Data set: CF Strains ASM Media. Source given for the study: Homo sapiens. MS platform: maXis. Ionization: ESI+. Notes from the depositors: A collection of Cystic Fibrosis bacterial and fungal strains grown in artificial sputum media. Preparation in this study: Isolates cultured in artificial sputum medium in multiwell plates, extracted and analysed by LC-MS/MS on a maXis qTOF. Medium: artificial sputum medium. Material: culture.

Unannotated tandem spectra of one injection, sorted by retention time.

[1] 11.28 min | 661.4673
strong (>30%): 661.4672
medium (5-30%): 179.0742 225.0769 437.2120 549.3403 550.3487 601.4429 602.4417
weak (<5%): 151.0728 179.0990 197.0804 207.0691 226.0789 227.0801 364.2022 377.1944 489.3174 549.4195 551.3404 603.4483 658.4990 659.5115

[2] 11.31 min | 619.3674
strong (>30%): 264.2746 371.9666 539.9999 619.3654
medium (5-30%): 122.0094 138.9017 195.0994 222.1312 233.0372 255.2454 260.0314 310.3222 331.3662 374.2513 384.1801 391.9767 397.7675 463.0061 541.0187 554.5759 558.0154 559.0179

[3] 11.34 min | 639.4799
strong (>30%): 179.0697 225.0751 226.0809 264.2667
medium (5-30%): 137.0964 151.0731 186.9099 197.0764 198.0813 198.9971 207.0662 208.1347 242.2787 244.0952 245.1585 262.1186 264.1225 265.2679 282.2748 308.3322 354.3747 589.3320

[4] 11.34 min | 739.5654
strong (>30%): 164.0075 205.0842 251.0916 269.1006 308.1494 486.3435 599.4953
medium (5-30%): 216.1397 252.0936 272.1181 290.1346 391.2791 575.4316 600.5077 601.5151 603.5432 701.4407 736.4554 737.4438 737.4946 737.6263 739.5592

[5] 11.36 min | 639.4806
strong (>30%): 225.0768
medium (5-30%): 91.0568 121.0666 133.0885 135.0787 151.0745 161.0587 179.0711 190.1301 197.0792 207.0668 224.2299 226.0807 243.0844 250.1916 264.1201 264.2742 283.2637 374.1729 377.2978 446.1622 575.3146

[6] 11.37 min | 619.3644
strong (>30%): 117.0906 123.1137 264.2712 296.2702 406.0229 434.9182 539.9973 617.4434 617.5742 619.3657
medium (5-30%): 83.0829 164.1497 180.1558 185.8485 195.1681 232.9392 310.3035 393.9666 526.6464 558.0151 574.3376 608.2964

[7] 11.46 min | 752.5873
strong (>30%): 320.1512
medium (5-30%): 113.1307 228.1411 246.1485 256.1356 274.1435 284.1326 292.1573 302.1344 302.1607 321.1550 338.1627 339.1523 450.2885 573.4871 584.3922 644.4056 689.5072 696.5197 748.5330 749.5327 750.5535

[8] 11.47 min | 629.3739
strong (>30%): 629.3713
medium (5-30%): 115.0715 161.1326 203.0788 210.8974 266.3229 271.1359 317.2166 384.1373 585.5416 620.3204 627.5587
weak (<5%): 87.0412 117.0911 158.9665 223.0612 264.2767 326.1258 422.8256 513.2496 524.8386 626.3109

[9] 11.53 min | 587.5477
strong (>30%): 587.5455
medium (5-30%): 95.0491 101.0578 111.1496 119.0824 147.0798 184.8906 230.1958 247.1713 263.1701 265.1783 283.2592 299.1241 299.3098 309.1109 336.2574 367.2497 439.9910 530.4337 567.8729 584.8666 585.5735

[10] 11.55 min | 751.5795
strong (>30%): 302.1406 320.1501 321.1507
medium (5-30%): 77.9747 139.9646 146.9785 184.0684 201.1478 228.1433 229.1382 247.1416 251.0822 274.1366 287.1816 441.2257 619.3629 644.4020 688.5294 689.5138 696.5239 748.5123 749.5294

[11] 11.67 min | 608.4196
strong (>30%): 608.4188
medium (5-30%): 115.0819 250.2518 264.1824 276.2623 297.2845 338.3350 396.8990 407.4028 429.2845 495.2691 496.2697 534.1872 544.4818 563.5521 566.3634 568.4373 590.5875 592.5892 605.3832 606.2256 606.6662

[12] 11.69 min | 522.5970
strong (>30%): 522.5963
medium (5-30%): 264.2660
weak (<5%): 97.0986 151.1455 184.0724 196.7766 197.9887 265.2817 266.2798 269.0051 270.2813 270.3140 271.3204 284.2986 298.3520 371.1684 382.9253 433.3777 451.2195 519.5312 520.2564 520.5767

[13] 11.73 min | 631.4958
strong (>30%): 474.3104 475.3172 530.3752 531.3746 586.4375
medium (5-30%): 118.0933 180.1136 207.1008 208.1119 253.0268 313.2842 326.9730 361.1577 362.1799 387.9134 418.2667 419.2152 531.4405 554.4113 587.4499 616.6315 631.4921

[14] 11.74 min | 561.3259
strong (>30%): 559.3889 559.5168
medium (5-30%): 110.0856 154.1321 200.0671 247.1141 252.2717 282.2867 303.1328 310.3042 322.3133 441.7989 457.2575 477.2716 506.5651 513.3389 514.3978 515.3190 516.3314 535.4884 559.3132 559.5849

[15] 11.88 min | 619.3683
strong (>30%): 264.2711 619.3622
medium (5-30%): 115.9688 157.1181 162.1258 221.1577 223.1309 268.9930 309.9547 370.9668 393.9905 445.4087 458.2876 477.9918 487.7080 511.1848 531.3345 558.0175 573.3547 616.5714 617.4279 617.5276

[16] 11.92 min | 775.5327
strong (>30%): 775.5325
medium (5-30%): 206.8975 220.0586 239.0897 258.1716 268.0995 273.1814 285.0995 295.1527 336.2318 476.9583 548.3844 551.2883 597.4908 599.7865 636.5936 663.4017 718.5198 760.7562 771.6309 773.5086 773.5818

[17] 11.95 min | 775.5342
strong (>30%): 775.5377
medium (5-30%): 117.0909 184.0726 212.1054 239.0910 263.2494 285.1006 292.1656 323.1489 338.1741 340.2830 366.2527 408.3101 502.1899 595.4746 678.5613 712.5198 715.5262 719.4715 720.4745 720.5439 773.6127

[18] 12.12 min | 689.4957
strong (>30%): 689.4934
medium (5-30%): 90.9754 119.0890 141.9804 175.0385 282.3284 299.2929 305.2441 382.9998 388.4655 465.2411 466.2520 498.2731 560.5220 577.3059 577.3753 577.4635 619.5177 619.5669 654.5797 686.4424 686.5053

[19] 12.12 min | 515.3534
strong (>30%): 515.3560
medium (5-30%): 111.1162 149.0319 253.1469 256.2632 274.2755 283.2608 284.2656 291.1336 313.9847 319.7946 340.1180 467.3398 469.3191 470.3527 485.1904 491.9613 497.2353 512.5140 513.2622 513.4351 513.5190

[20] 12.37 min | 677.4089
strong (>30%): 677.4011
medium (5-30%): 79.0563 117.0909 145.1050 226.9503 248.1243 252.2621 310.3146 343.1454 448.3029 551.3542 568.8781 582.9938 585.3961 605.3742 607.3909 613.5351 617.0706 631.4111 636.5640 661.6371 673.5683

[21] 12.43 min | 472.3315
strong (>30%): 115.9623 205.7559 216.9328 217.0529 236.9099 246.9768 284.8192 289.8567 291.9621 304.1168 341.2191 371.1580 415.2973 426.7913 429.1642 434.4183 467.5165 469.7155 470.3231 470.4050 470.4450 472.3322

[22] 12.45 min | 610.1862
strong (>30%): 149.0463 221.0822 239.0962 266.9954 281.0502 285.0111 355.0699 356.0708
medium (5-30%): 147.0678 167.0567 222.0888 240.1039 283.0460 286.0091 295.1124 299.0594 300.0599 344.9798 357.0706 415.0399 416.0391 418.9936

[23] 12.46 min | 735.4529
strong (>30%): 184.0742
medium (5-30%): 97.0656 164.0104 176.0736 177.1144 189.1672 264.2474 273.1985 361.0448 379.0038 391.2606 408.2383 460.1573 559.4972 619.3742 667.5314 672.6462 678.4069 690.4667 696.5234 704.6049 733.5426

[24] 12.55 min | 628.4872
strong (>30%): 560.4982
medium (5-30%): 196.1025 205.1115 222.9699 361.1384 387.3664 389.7945 406.2197 421.2440 429.3691 536.1779 559.7781 560.5658 561.3281 561.5092 562.5034 562.5618 562.9855 567.0254 567.4373 599.5383 626.4033

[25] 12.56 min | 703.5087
strong (>30%): 703.5113
medium (5-30%): 82.9436 138.1597 157.1500 164.0979 182.0581 184.0752 185.0815 245.1241 311.2947 323.1664 398.3375 442.3250 462.2780 560.2061 560.4999 561.4995 591.3873 592.3890 646.3724 658.5774 701.6252

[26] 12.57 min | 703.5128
strong (>30%): 703.5132
medium (5-30%): 89.0612 107.0904 157.1216 169.0134 184.0749 286.1458 305.2409 309.1290 315.0462 323.2028 332.1517 434.2980 479.2527 519.3718 535.3278 560.5003 561.5012 591.3930 592.4028 643.5603 645.5134

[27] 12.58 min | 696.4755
strong (>30%): 253.0717 560.5005 561.5016
medium (5-30%): 93.9747 163.1599 203.1381 218.9223 221.1190 235.0614 242.2759 256.3039 261.2315 263.1305 309.1341 310.1644 391.3116 407.1666 511.4989 562.5110 563.4725 563.5339 694.6217

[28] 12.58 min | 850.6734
strong (>30%): 850.6716
medium (5-30%): 117.0544 203.1239 226.9506 243.9465 247.1174 297.0826 309.1395 316.8907 318.1020 560.5084 613.4719 674.6117 685.6382 780.5423 795.5067 797.3242 808.0338 824.9396 846.8763 847.6027 848.6821

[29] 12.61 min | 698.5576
strong (>30%): 181.0480 253.0702 560.4965 561.5045
medium (5-30%): 106.9691 135.0814 145.0836 163.0726 183.0549 192.0763 209.0787 235.0573 254.0762 294.7027 311.2997 327.1400 475.3674 497.9142 560.5865 562.5105 591.3779 629.0292

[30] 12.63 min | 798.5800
strong (>30%): 798.5789
medium (5-30%): 101.0697 184.0724 229.1412 252.8651 261.1697 263.1523 264.2614 270.9745 272.0817 394.7350 457.2693 510.3696 604.6059 627.5276 674.6077 675.6273 686.4626 740.1935 794.4977 795.6052 796.6119
